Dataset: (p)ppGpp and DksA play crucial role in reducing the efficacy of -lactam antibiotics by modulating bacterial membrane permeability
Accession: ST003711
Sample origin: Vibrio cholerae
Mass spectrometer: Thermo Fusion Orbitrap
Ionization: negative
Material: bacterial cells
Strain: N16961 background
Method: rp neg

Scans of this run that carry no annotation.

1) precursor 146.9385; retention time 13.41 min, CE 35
61.9881 999

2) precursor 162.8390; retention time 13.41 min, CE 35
51.9259 271
75.0602 287
131.8432 299
152.1662 284
162.8386 999

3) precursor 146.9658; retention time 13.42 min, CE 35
61.9881 999

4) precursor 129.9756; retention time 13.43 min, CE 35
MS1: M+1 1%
61.9881 999

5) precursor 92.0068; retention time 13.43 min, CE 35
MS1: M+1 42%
50.1830 999
52.8157 747
58.6946 859
74.3055 833
90.3225 837

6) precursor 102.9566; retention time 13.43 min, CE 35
62.6944 921
66.4408 932
76.9256 999
79.5062 986
86.9082 913
86.9430 850

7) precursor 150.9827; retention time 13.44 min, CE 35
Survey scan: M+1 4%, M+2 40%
63.0028 801
94.0277 390
94.9925 728
97.0953 449
106.9926 999

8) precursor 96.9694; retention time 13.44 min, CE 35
53.4016 70
54.5081 72
57.2929 63
58.6758 70
72.3201 70
73.5109 61
73.6172 63
78.9588 999
79.9570 854
81.4582 66
84.5701 64
90.1504 66

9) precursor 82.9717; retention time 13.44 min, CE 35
55.7495 918
56.5546 999
57.1124 990
59.0216 950
66.4888 953
72.0271 927
73.1100 884

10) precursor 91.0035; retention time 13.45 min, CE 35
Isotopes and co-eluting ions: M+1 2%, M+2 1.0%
52.8978 995
56.0800 876
56.9136 897
60.9913 935
65.9162 999
66.0858 935

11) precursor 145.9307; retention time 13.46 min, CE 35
56.6011 299
61.9880 999
63.8576 258
66.4392 290
72.1615 241
76.3671 273
88.6770 258
97.2343 252
102.2027 311

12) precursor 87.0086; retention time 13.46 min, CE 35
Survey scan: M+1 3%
51.8303 739
58.1220 829
64.0139 999
70.7998 793
77.9640 699
80.1067 705

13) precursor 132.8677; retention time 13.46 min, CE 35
56.8823 569
75.1293 705
75.6299 590
83.6774 651
98.0634 592
128.7507 678
132.8676 999

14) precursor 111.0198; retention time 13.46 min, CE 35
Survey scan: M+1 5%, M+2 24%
55.8821 591
56.2296 748
56.3737 652
57.2019 510
59.2256 552
78.9586 999
102.8506 546
106.6981 618
107.7568 631

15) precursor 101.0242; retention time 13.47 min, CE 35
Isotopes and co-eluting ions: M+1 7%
73.7169 999
76.3846 849
77.4847 797
87.1548 822
96.5031 853

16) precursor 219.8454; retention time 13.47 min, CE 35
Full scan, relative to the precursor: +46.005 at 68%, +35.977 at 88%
71.9514 668
92.0818 743
93.8569 797
124.8453 728
129.8669 867
148.1106 781
205.1227 999

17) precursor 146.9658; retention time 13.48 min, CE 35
61.9881 999

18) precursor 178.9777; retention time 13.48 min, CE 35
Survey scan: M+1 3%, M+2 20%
90.9979 850
94.9926 60
108.0782 33
134.9877 999
152.8689 41
178.9775 81

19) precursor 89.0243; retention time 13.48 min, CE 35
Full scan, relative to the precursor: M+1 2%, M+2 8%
68.0712 116
81.9671 105
89.0241 999

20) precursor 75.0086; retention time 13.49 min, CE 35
73.4508 149
75.0085 999

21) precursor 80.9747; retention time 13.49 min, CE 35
61.0580 999
64.4275 914
66.0346 872
79.3890 911

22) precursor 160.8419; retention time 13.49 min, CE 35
51.9020 482
78.0449 410
85.9422 621
104.9858 569
105.9670 494
129.0765 463
132.9810 637
160.8424 999

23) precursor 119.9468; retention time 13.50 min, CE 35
61.9881 999
70.9531 101
103.0726 106
115.1257 96

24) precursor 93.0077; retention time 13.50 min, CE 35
71.3916 858
80.1973 879
85.2703 999
86.1836 959

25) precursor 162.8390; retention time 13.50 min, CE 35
55.2754 212
61.3292 208
61.9880 283
90.2126 218
92.9088 207
95.6424 226
97.3783 251
119.3398 221
162.8388 999

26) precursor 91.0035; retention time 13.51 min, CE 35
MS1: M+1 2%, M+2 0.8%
51.4408 933
53.0582 999
54.5517 997
56.9807 942
59.5853 931
60.2843 893
62.1057 993
82.7784 988

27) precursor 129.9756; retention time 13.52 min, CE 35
61.9881 999

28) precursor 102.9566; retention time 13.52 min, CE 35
51.6181 901
53.2766 978
53.8031 999
69.9482 882
76.3902 802
79.8404 845
88.0562 756
93.4887 864
95.6262 918
100.2330 812

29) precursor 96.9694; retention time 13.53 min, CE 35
68.1386 63
70.1725 84
77.7117 82
78.9587 999
79.9571 770
85.7557 75
89.6925 73

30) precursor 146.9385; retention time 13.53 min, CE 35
61.9881 999
